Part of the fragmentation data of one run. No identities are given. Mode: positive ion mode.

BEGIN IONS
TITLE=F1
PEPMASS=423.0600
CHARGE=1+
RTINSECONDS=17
365.106 100
244.079 24
80.948 22
203.053 18
366.110 14
185.042 8
265.059 5
303.010 4
184.045 3
205.037 3
165.001 3
264.062 2
96.922 2
227.092 2
185.961 2
177.001 2
242.015 2
204.042 2
261.023 2
243.012 2
167.070 2
175.027 1
END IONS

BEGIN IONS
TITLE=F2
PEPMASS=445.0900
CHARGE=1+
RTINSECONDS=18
219.018 100
158.997 97
279.039 95
265.023 56
170.997 55
189.007 53
177.007 37
249.028 36
309.049 19
231.018 19
98.975 16
237.028 16
144.981 16
162.992 11
174.991 10
207.018 9
280.042 9
201.007 8
283.034 8
205.002 7
220.022 7
116.986 6
END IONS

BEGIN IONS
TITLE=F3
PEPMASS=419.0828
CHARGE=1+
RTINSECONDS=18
263.061 100
203.040 90
239.017 51
143.019 46
257.028 42
173.030 41
161.030 25
233.051 24
264.063 24
155.019 23
293.072 20
185.030 18
204.042 16
219.018 13
275.062 12
158.996 10
240.018 9
279.039 8
258.029 8
144.020 8
191.040 8
170.997 7
END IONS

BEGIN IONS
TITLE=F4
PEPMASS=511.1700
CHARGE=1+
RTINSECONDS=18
184.046 100
511.164 51
365.106 47
104.107 29
314.072 24
202.056 23
244.067 22
332.083 19
231.035 14
189.025 14
263.062 11
304.087 10
214.056 10
171.014 9
254.051 8
169.986 7
196.046 7
366.108 6
350.093 6
200.023 5
203.040 5
245.051 5
END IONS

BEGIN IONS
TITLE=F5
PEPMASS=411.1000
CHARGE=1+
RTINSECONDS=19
245.051 100
231.084 49
263.062 28
203.054 25
305.072 22
143.019 22
246.052 19
185.029 19
227.040 13
161.030 13
155.019 12
291.056 12
173.030 11
249.047 9
169.035 8
275.063 8
147.014 8
215.041 8
189.008 7
231.036 4
167.020 4
264.064 4
END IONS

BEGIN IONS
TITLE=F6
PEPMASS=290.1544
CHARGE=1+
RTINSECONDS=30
181.097 100
245.096 31
229.026 10
121.076 9
182.101 9
184.999 6
128.070 4
246.098 4
127.039 4
85.029 4
227.085 3
126.055 3
123.044 3
125.071 3
167.107 2
143.118 2
97.028 2
83.049 2
244.118 1
111.044 1
139.039 1
127.087 1
END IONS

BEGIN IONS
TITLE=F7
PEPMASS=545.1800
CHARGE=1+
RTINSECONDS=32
545.185 100
140.068 51
205.048 14
229.070 8
337.267 7
72.954 7
END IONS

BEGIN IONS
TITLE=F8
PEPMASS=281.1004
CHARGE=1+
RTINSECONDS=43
281.100 100
123.044 9
215.056 9
87.044 8
137.060 5
121.102 5
95.085 4
204.066 4
189.043 4
59.050 4
161.060 4
237.153 4
83.049 4
67.969 3
END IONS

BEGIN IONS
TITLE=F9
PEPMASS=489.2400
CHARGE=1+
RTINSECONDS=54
329.127 100
311.117 42
187.028 33
205.039 29
140.068 29
330.130 18
330.043 5
302.336 5
199.064 4
177.796 4
82.061 4
END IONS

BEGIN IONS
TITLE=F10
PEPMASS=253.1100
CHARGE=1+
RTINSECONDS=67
193.084 100
229.039 20
139.039 19
87.044 17
83.049 11
194.087 8
203.059 4
71.049 4
85.065 4
99.044 4
69.070 3
95.049 3
109.065 3
57.070 3
185.047 3
172.096 3
73.029 3
93.070 3
123.044 3
128.986 3
201.170 2
149.060 2
END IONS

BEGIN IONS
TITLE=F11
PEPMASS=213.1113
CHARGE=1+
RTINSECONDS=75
169.086 100
213.110 95
195.102 81
151.076 45
107.086 41
177.091 34
149.096 31
153.091 30
135.081 21
131.086 19
150.063 18
167.034 17
123.081 16
109.065 13
105.070 11
121.102 11
196.106 10
133.101 9
153.055 9
93.070 9
170.090 8
195.065 8
END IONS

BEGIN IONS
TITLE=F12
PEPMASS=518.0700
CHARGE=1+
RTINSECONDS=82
343.999 100
345.004 74
264.980 35
325.001 29
210.969 12
266.995 10
252.979 9
265.985 9
363.018 9
212.985 8
240.980 7
139.039 7
204.980 7
362.006 7
123.044 6
243.012 6
157.991 6
227.158 6
194.973 6
228.979 5
240.128 5
227.110 5
END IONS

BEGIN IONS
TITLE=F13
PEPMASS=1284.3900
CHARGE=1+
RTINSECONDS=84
291.086 100
139.039 49
123.044 27
292.089 13
165.055 11
423.128 4
273.075 4
289.071 2
147.044 2
140.043 1
219.824 1
242.083 1
787.304 1
END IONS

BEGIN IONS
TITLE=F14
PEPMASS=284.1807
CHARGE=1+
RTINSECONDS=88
89.060 100
133.086 40
177.112 7
90.063 5
265.140 4
99.044 3
134.089 3
107.071 3
87.044 2
239.059 2
257.069 2
195.123 2
239.149 2
266.145 1
151.097 1
END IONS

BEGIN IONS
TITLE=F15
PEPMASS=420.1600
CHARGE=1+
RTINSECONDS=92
303.086 100
151.039 42
123.044 21
304.089 21
139.039 11
165.055 9
181.049 8
420.156 8
147.044 7
357.153 6
193.050 5
285.076 5
152.043 4
163.039 4
217.086 4
153.055 3
359.131 3
137.060 3
207.065 3
173.060 1
358.155 1
118.086 1
END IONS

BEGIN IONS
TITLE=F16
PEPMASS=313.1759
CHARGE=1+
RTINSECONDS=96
313.172 100
251.139 34
269.150 21
295.166 16
252.142 6
233.131 4
296.168 3
270.153 3
151.039 3
123.081 3
151.123 2
223.146 1
87.044 1
95.085 1
70.066 1
290.013 1
109.065 1
99.044 1
169.133 1
181.050 1
201.043 1
104.107 1
END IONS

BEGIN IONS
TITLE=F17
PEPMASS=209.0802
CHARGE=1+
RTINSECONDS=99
209.079 100
194.058 87
178.063 54
179.034 17
166.063 16
181.086 15
195.061 10
179.066 7
149.060 6
151.075 6
125.060 5
99.044 4
163.039 4
121.065 4
190.123 4
123.081 3
149.096 3
191.107 3
121.101 2
136.052 2
109.065 2
131.085 2
END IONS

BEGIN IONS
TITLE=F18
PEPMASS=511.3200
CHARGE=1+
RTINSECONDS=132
267.157 100
181.050 73
167.034 18
268.160 15
137.060 14
167.071 12
151.039 6
199.060 5
105.034 4
182.053 4
123.044 4
325.092 4
140.069 4
155.071 3
81.034 3
185.045 3
163.039 3
447.348 3
343.103 3
107.049 2
109.029 2
97.029 2
END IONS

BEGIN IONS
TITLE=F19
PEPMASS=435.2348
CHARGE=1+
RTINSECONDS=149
435.237 100
99.044 10
125.096 9
249.112 8
123.044 7
123.081 7
59.050 7
107.085 6
89.060 6
109.065 5
95.049 5
69.070 5
181.049 5
93.070 5
111.081 5
81.070 5
417.227 5
71.049 4
85.065 4
167.070 4
151.039 4
153.091 4
END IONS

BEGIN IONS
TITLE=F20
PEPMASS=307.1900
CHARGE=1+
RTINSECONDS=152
307.188 100
99.044 28
133.101 22
107.086 19
73.065 17
109.065 16
109.101 16
123.080 16
271.151 15
95.085 15
289.180 15
151.112 14
153.091 14
149.096 14
125.096 13
81.070 13
95.049 12
71.049 12
121.101 12
93.070 12
97.065 12
135.081 12
END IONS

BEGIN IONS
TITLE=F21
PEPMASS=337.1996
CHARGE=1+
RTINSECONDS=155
337.198 100
99.044 7
109.065 5
93.070 5
319.190 5
95.049 4
95.086 4
127.075 4
123.080 4
107.085 4
85.065 4
125.096 4
153.091 4
135.080 4
137.060 4
119.086 4
149.096 4
109.101 4
133.101 3
71.050 3
125.060 3
179.071 3
END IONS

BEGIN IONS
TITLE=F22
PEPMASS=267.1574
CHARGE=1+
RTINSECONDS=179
267.157 100
207.136 3
153.091 3
248.201 3
95.086 2
209.118 2
109.101 2
249.149 2
121.101 2
111.081 2
99.044 2
107.086 2
97.065 2
81.070 2
123.081 2
99.081 2
93.070 2
85.065 2
249.184 2
149.096 2
163.112 2
133.101 2
END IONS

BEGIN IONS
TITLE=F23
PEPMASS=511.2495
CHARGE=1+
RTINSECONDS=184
511.247 100
137.060 59
99.044 52
125.096 48
107.086 41
109.065 34
123.081 33
59.050 32
93.070 31
459.216 29
127.112 27
95.086 26
267.122 26
133.101 25
121.101 25
97.065 25
127.076 24
165.092 24
81.070 23
143.107 23
95.049 21
149.096 21
END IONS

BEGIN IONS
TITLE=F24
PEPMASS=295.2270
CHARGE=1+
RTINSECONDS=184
95.086 100
127.112 97
107.086 96
277.216 93
133.101 82
81.070 73
173.133 66
99.044 61
93.070 60
191.143 58
71.050 57
155.107 57
121.101 56
209.118 51
209.154 51
105.070 47
111.081 46
67.055 46
99.081 43
151.112 42
119.086 40
109.101 39
END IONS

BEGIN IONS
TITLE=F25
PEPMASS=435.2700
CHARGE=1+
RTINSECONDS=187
125.096 100
83.086 80
231.122 74
95.086 74
99.044 72
213.112 72
399.239 71
227.128 71
109.101 70
81.070 60
123.117 59
59.050 57
319.187 52
111.081 51
189.112 51
93.070 47
175.097 47
133.101 45
245.137 42
107.086 41
243.160 40
83.049 39
END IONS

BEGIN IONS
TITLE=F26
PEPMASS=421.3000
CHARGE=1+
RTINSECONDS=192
421.297 100
403.286 10
125.096 9
170.058 8
149.060 6
109.101 6
123.042 6
203.128 5
95.086 5
217.143 5
189.112 5
107.086 5
121.101 4
149.023 4
99.044 4
81.070 4
95.049 4
83.049 4
139.112 4
59.050 4
97.101 4
93.070 4
END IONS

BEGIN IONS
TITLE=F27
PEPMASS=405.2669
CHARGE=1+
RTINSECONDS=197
405.263 100
95.086 24
81.070 24
107.086 23
59.050 21
109.101 20
125.096 20
93.070 19
99.081 17
119.086 15
99.044 15
109.065 14
121.101 14
67.055 13
71.086 12
123.081 12
133.101 12
95.049 12
212.119 12
155.107 11
71.050 11
153.091 11
END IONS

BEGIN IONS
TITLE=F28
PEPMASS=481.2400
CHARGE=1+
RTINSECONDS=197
481.238 100
125.096 21
99.044 19
127.112 17
95.086 17
107.086 15
123.081 14
123.042 14
93.070 14
109.102 14
133.101 13
109.065 12
81.070 12
95.049 12
71.050 11
135.081 11
121.101 11
145.101 10
155.107 10
153.091 9
137.096 9
119.086 9
END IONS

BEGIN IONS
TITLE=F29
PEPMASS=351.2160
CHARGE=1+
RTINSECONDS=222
351.215 100
149.060 38
113.096 28
99.044 25
141.091 20
163.075 15
107.086 15
125.096 14
95.086 14
333.205 13
109.101 13
93.070 12
81.070 12
109.065 12
105.033 12
99.081 12
69.070 12
71.086 11
205.121 11
133.101 10
263.125 10
95.049 9
END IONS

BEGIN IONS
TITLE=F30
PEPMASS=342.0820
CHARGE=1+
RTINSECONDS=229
105.034 100
149.060 62
163.076 16
283.026 14
265.016 9
106.037 6
95.049 6
150.063 6
239.000 5
150.984 5
212.985 4
95.086 3
153.091 3
220.990 2
81.070 2
284.030 2
125.096 2
107.085 2
109.101 2
267.016 2
67.055 2
69.070 2
END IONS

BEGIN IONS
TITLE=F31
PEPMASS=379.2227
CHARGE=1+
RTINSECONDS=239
175.016 100
249.089 32
193.026 26
305.151 7
176.019 7
323.162 6
250.092 4
55.018 3
95.086 3
337.105 3
107.086 2
121.101 2
81.070 2
109.101 2
57.070 2
127.112 2
125.096 2
194.029 2
93.070 2
306.157 1
69.070 1
133.101 1
END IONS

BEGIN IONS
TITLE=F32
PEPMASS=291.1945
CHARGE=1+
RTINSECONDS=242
291.193 100
165.091 36
179.107 34
111.080 12
109.101 11
107.086 11
67.055 11
245.189 10
95.086 8
71.086 8
93.070 8
171.102 8
81.070 7
113.060 7
193.123 7
151.112 6
135.080 6
55.055 6
99.081 6
79.054 6
55.018 6
125.096 5
END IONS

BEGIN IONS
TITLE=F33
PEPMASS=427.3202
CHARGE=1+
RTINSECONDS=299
427.326 100
381.315 45
340.277 25
95.086 24
81.070 17
382.319 14
109.101 14
83.086 13
99.044 13
71.086 12
69.070 11
97.101 11
175.112 10
57.070 10
121.101 9
107.086 9
133.101 9
123.117 8
339.268 8
409.310 8
341.279 7
147.117 7
END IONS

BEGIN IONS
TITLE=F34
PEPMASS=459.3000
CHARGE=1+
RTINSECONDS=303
199.024 100
127.039 39
217.035 27
171.029 12
153.018 11
200.027 8
273.097 7
57.070 5
81.034 4
109.028 4
95.085 4
441.330 4
422.351 3
109.101 3
447.346 3
81.070 3
69.070 2
123.117 2
440.359 2
121.101 2
107.085 2
218.038 2
END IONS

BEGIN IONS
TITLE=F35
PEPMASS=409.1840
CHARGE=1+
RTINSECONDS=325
172.116 100
116.053 79
57.070 46
59.991 21
204.088 19
173.119 9
55.055 5
89.042 5
117.057 4
128.144 2
58.074 2
205.091 2
130.069 1
89.060 1
95.086 1
118.069 1
END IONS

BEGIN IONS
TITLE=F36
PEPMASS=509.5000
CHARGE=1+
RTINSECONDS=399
254.247 100
282.278 93
271.274 34
253.264 31
299.306 27
281.294 26
255.253 15
283.282 14
509.501 7
254.269 6
300.306 5
467.850 5
90.976 5
282.307 5
150.096 4
333.123 4
294.113 4
91.924 4
343.903 4
55.997 3
END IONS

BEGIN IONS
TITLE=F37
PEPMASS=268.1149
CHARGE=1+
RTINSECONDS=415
186.113 100
172.097 72
101.060 55
90.977 55
87.044 45
268.115 24
158.964 15
187.116 10
98.984 8
173.100 6
194.079 5
73.029 5
208.095 4
102.063 3
132.987 3
198.996 2
86.060 2
195.124 2
251.200 1
88.047 1
89.060 1
95.086 1
END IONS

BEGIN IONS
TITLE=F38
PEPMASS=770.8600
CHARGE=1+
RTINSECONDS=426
226.952 100
158.964 58
90.977 50
362.928 19
709.901 5
465.172 4
656.394 4
348.078 4
END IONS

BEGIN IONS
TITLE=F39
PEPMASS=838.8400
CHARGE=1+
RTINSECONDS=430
226.952 100
158.964 61
90.976 35
59.050 18
362.929 10
430.914 9
334.389 5
799.709 5
722.031 5
721.021 5
156.842 4
563.817 4
END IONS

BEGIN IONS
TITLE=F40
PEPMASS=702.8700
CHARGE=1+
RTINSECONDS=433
226.952 100
158.964 59
90.977 54
362.928 12
59.050 4
294.939 3
89.060 3
133.086 2
227.956 2
71.086 2
194.212 2
216.108 2
225.019 2
184.827 2
86.077 2
59.984 2
END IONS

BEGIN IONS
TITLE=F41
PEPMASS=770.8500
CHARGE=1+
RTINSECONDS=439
226.952 100
158.964 58
90.977 48
362.929 20
226.931 5
430.912 3
401.874 3
91.125 2
469.417 2
111.044 2
END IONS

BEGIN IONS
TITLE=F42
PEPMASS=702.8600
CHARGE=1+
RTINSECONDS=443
226.952 100
158.964 50
90.977 47
59.050 11
362.927 9
89.060 3
430.914 3
227.956 2
57.034 2
87.044 2
294.939 2
363.930 2
309.282 2
115.075 2
379.100 1
386.458 1
76.897 1
179.842 1
60.087 1
END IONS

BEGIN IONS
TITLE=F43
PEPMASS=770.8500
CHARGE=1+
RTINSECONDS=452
226.952 100
158.964 61
90.977 50
362.927 16
430.915 4
227.952 2
332.131 2
258.014 2
343.793 2
294.941 2
207.940 2
170.819 2
53.069 2
END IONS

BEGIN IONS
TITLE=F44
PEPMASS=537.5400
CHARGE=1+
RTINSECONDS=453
282.278 100
281.295 36
299.305 28
283.282 17
210.899 5
442.305 5
308.858 5
90.976 4
129.988 4
102.980 4
END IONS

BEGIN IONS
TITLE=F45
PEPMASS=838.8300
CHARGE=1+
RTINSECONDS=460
226.952 100
158.964 49
90.977 37
362.927 15
430.914 11
59.050 9
294.939 5
57.034 4
227.955 2
117.091 1
192.969 1
81.031 1
527.063 1
END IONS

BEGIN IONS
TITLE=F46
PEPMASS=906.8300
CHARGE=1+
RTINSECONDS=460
226.952 100
158.964 50
90.977 41
362.926 14
430.914 11
227.955 3
688.868 1
596.527 1
197.134 1
END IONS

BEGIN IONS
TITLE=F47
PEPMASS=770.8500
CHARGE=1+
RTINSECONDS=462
226.952 100
158.964 58
90.977 53
362.927 15
430.915 6
294.939 3
227.955 3
159.968 1
END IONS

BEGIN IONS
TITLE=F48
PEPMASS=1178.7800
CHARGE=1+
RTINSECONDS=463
226.952 100
158.964 36
90.977 27
362.927 13
430.915 10
498.901 3
227.954 2
294.939 2
566.889 1
END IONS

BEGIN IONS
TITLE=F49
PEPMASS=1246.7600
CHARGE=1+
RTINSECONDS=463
226.952 100
158.965 40
90.977 27
362.929 14
430.914 8
498.902 3
91.924 3
566.888 3
640.937 2
961.126 2
392.253 2
785.175 2
110.139 2
696.559 2
73.031 2
182.069 2
60.061 2
END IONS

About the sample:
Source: Homo sapiens
Instrument: Q Exactive
Study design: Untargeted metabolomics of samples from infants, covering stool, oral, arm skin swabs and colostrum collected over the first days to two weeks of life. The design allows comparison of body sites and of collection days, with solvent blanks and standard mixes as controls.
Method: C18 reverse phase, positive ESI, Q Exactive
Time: day 14
Extract: ethanol-water (9:1)
Material: oral cavity swab
Tags: SEED, untargeted metabolomics, fecal
Repository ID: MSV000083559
